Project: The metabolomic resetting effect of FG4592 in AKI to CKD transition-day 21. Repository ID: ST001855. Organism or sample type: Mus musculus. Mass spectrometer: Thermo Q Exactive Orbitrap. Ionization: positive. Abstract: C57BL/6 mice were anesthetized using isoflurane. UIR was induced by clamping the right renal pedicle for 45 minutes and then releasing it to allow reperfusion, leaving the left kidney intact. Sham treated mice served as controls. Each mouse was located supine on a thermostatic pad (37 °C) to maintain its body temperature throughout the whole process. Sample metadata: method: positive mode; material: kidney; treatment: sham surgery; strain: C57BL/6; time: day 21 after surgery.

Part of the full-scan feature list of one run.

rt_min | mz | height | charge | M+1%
0.67 | 107.1 | 5.3e5 | - | -
0.67 | 152.1 | 4.8e5 | - | -
0.67 | 153.1 | 4.5e5 | - | -
0.67 | 142.0 | 3.5e5 | - | -
0.67 | 162.0 | 3.3e5 | - | -
0.67 | 135.1 | 2.5e5 | - | -
0.67 | 97.0 | 2.1e5 | - | -
0.70 | 129.1 | 3.0e6 | - | -
0.70 | 160.0 | 9.0e5 | - | -
0.70 | 111.1 | 8.3e5 | - | -
0.70 | 140.1 | 6.2e5 | - | -
0.70 | 112.0 | 3.9e5 | - | -
0.70 | 117.1 | 2.3e5 | - | -
0.72 | 130.1 | 1.2e6 | - | -
0.72 | 138.1 | 8.9e5 | - | -
0.72 | 167.1 | 7.8e5 | - | -
0.72 | 129.1 | 7.3e5 | - | -
0.72 | 140.1 | 6.2e5 | - | -
0.72 | 136.0 | 5.3e5 | - | -
0.72 | 125.1 | 4.9e5 | - | -
0.72 | 237.2 | 4.4e5 | - | -
0.72 | 141.1 | 3.6e5 | - | -
0.72 | 249.1 | 3.0e5 | - | -
0.72 | 182.1 | 2.9e5 | - | -
0.72 | 204.1 | 2.8e5 | - | -
0.72 | 134.1 | 2.7e5 | - | -
0.72 | 124.1 | 2.6e5 | - | -
0.72 | 117.1 | 2.3e5 | - | -
0.74 | 205.1 | 2.7e6 | - | -
0.74 | 171.1 | 2.4e6 | 1 | 11
0.74 | 183.0 | 1.9e6 | - | -
0.74 | 126.1 | 1.4e6 | 1 | 16
0.74 | 224.1 | 5.8e5 | - | -
0.74 | 152.1 | 5.3e5 | - | -
0.74 | 154.0 | 4.3e5 | - | -
0.77 | 129.1 | 1.6e6 | - | -
0.77 | 158.1 | 7.1e5 | - | -
0.77 | 153.1 | 4.3e5 | - | -
0.77 | 123.0 | 4.1e5 | - | -
0.77 | 237.1 | 3.9e5 | - | -
